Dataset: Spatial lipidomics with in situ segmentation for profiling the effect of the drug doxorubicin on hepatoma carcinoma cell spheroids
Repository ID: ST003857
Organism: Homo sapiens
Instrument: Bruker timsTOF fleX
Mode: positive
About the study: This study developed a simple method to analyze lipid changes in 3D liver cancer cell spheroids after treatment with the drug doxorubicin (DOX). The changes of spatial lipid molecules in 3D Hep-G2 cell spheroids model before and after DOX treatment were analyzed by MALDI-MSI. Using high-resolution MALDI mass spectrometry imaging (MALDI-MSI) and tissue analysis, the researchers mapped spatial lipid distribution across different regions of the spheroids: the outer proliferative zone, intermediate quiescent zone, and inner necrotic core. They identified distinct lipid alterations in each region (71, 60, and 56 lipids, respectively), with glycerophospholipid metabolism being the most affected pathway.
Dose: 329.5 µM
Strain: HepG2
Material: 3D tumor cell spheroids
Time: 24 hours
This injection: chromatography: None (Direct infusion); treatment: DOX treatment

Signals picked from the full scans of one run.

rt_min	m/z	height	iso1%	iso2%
0.81	375.983	9.0e3	24	-
0.81	497.981	7.8e3	38	-
0.81	723.934	6.2e3	29	15
0.81	247.085	6.1e3	19	-
0.81	379.978	5.4e3	-	-
0.81	719.940	4.9e3	47	30
0.81	360.959	4.2e3	-	-
0.81	203.058	4.1e3	15	-
0.81	381.813	2.1e4	-	-
0.81	495.708	1.5e4	-	-
0.81	245.041	4.0e3	-	-
0.81	250.916	4.8e3	-	-
0.82	570.918	2.2e4	29	8
0.82	587.921	1.4e4	30	8
0.82	359.972	1.1e4	34	-
0.82	569.910	6.2e3	-	-
0.82	379.977	6.2e3	39	-
0.82	777.853	5.5e3	58	22
0.82	722.928	5.0e3	-	-
0.82	360.960	4.7e3	-	-
0.82	719.939	4.5e3	55	32
0.82	776.847	4.0e3	-	-
0.82	723.934	6.8e3	-	-
0.82	383.949	4.2e3	-	-
0.83	274.270	5.1e3	18	-
0.83	433.233	7.7e3	39	10
0.83	250.915	4.5e3	-	-
0.83	365.013	1.3e4	-	-
0.83	347.002	7.5e3	-	-
0.83	198.994	5.2e3	-	-
0.83	373.967	4.8e3	31	-
0.83	406.938	4.7e3	15	-
0.84	250.916	6.7e3	-	-
0.84	610.610	4.9e3	-	-
0.84	246.806	6.5e3	-	-
0.84	494.715	5.3e3	-	-
0.85	250.916	5.8e3	10	-
0.85	357.973	6.6e3	30	-
0.87	344.965	1.8e4	19	5
0.87	250.915	6.7e3	-	-
